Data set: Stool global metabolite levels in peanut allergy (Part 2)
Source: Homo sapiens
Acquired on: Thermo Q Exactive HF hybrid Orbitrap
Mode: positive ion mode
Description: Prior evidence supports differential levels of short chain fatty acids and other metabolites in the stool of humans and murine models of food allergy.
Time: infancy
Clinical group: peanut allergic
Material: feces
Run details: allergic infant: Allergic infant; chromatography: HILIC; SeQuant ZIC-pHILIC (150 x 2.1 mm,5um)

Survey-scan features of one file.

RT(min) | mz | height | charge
16.76 | 138.121 | 3.4e5 | -
16.76 | 90.092 | 2.8e5 | -
16.79 | 138.063 | 3.1e5 | -
16.79 | 146.082 | 2.3e5 | -
16.79 | 218.151 | 1.8e5 | -
16.79 | 171.113 | 1.7e5 | -
16.81 | 91.055 | 3.7e5 | -
16.81 | 138.120 | 2.2e5 | -
16.81 | 349.177 | 2.0e5 | 1
16.81 | 81.054 | 2.0e5 | -
16.81 | 163.133 | 1.6e5 | -
16.83 | 240.172 | 3.4e5 | 1
16.83 | 147.113 | 1.9e5 | -
16.83 | 138.061 | 1.7e5 | -
16.85 | 121.041 | 3.5e5 | 1
16.85 | 240.170 | 2.8e5 | 1
16.85 | 168.947 | 1.7e5 | -
16.87 | 132.102 | 5.5e5 | -
16.89 | 118.066 | 7.9e5 | -
16.89 | 349.181 | 1.8e5 | 1
16.92 | 298.188 | 4.5e5 | 1
16.92 | 93.071 | 1.6e5 | -
16.96 | 103.055 | 9.2e5 | -
16.96 | 91.055 | 4.8e5 | -
16.96 | 204.085 | 4.4e5 | -
16.96 | 298.186 | 4.1e5 | 1
16.96 | 97.992 | 3.0e5 | -
16.96 | 138.122 | 2.5e5 | -
16.96 | 121.090 | 2.5e5 | -
17.00 | 139.089 | 1.7e5 | -
17.02 | 121.089 | 3.3e5 | 1
17.02 | 168.947 | 1.6e5 | -
17.04 | 187.156 | 2.4e5 | -
17.04 | 230.151 | 1.6e5 | -
17.06 | 138.121 | 3.6e5 | 1
17.10 | 204.085 | 3.7e5 | 1
17.10 | 121.041 | 3.2e5 | -
17.12 | 138.063 | 3.4e5 | 1
17.12 | 121.090 | 2.7e5 | -
17.14 | 164.129 | 3.1e5 | 1
17.14 | 121.042 | 2.9e5 | -
17.16 | 265.113 | 5.7e5 | -
17.16 | 168.947 | 1.6e5 | -
17.19 | 163.133 | 2.1e5 | -
17.21 | 171.150 | 1.4e5 | -
17.23 | 171.113 | 2.0e5 | -
17.23 | 152.129 | 1.7e5 | -
17.25 | 189.112 | 1.8e5 | -
17.27 | 121.089 | 2.7e5 | -
17.27 | 86.097 | 1.5e5 | -
17.29 | 130.087 | 2.2e5 | -
17.32 | 121.089 | 2.5e5 | -
17.32 | 146.137 | 1.6e5 | -
17.34 | 138.121 | 3.0e5 | -
17.34 | 344.061 | 2.2e5 | 1
17.34 | 86.097 | 1.9e5 | -
17.34 | 163.108 | 1.6e5 | -
17.36 | 344.057 | 1.9e5 | 1
17.38 | 179.129 | 3.0e5 | 2
17.38 | 163.133 | 1.8e5 | -
17.38 | 169.098 | 1.7e5 | -
17.40 | 254.160 | 2.3e5 | 1
17.40 | 132.122 | 1.5e5 | -
17.40 | 204.086 | 1.5e5 | -
17.43 | 76.076 | 1.0e6 | 1
17.43 | 138.121 | 1.9e5 | -
17.43 | 121.042 | 1.7e5 | -
17.43 | 167.118 | 1.6e5 | 1
17.43 | 163.108 | 1.4e5 | -
17.45 | 70.066 | 1.7e5 | -
17.49 | 254.162 | 2.9e5 | -
17.49 | 104.071 | 2.8e5 | -
17.49 | 179.129 | 2.1e5 | 2
17.49 | 138.062 | 1.6e5 | -
17.49 | 105.111 | 1.4e5 | -
17.56 | 155.079 | 9.8e5 | 1
17.56 | 70.066 | 2.6e5 | -
17.60 | 177.087 | 4.2e5 | 1
17.60 | 177.062 | 2.4e5 | -
17.62 | 70.066 | 2.1e5 | -
17.62 | 117.074 | 2.0e5 | -
17.64 | 163.133 | 1.9e5 | -
17.66 | 195.113 | 3.9e5 | 1
17.66 | 103.087 | 1.4e5 | -
17.70 | 118.087 | 9.7e5 | -
17.70 | 132.122 | 1.6e5 | -
17.79 | 86.061 | 1.6e5 | -
17.90 | 147.113 | 2.3e5 | -
17.90 | 234.078 | 1.7e5 | -
17.93 | 236.184 | 1.8e5 | -
17.95 | 246.111 | 1.4e5 | -
17.99 | 246.250 | 1.5e5 | 1
18.01 | 180.045 | 2.0e5 | -
18.03 | 83.061 | 5.7e5 | -
18.05 | 236.184 | 1.9e5 | -
18.07 | 243.146 | 5.9e5 | 1
18.07 | 73.066 | 1.6e5 | -
18.12 | 273.145 | 6.1e5 | 1
18.25 | 73.066 | 1.8e5 | -
18.29 | 234.078 | 1.7e5 | -
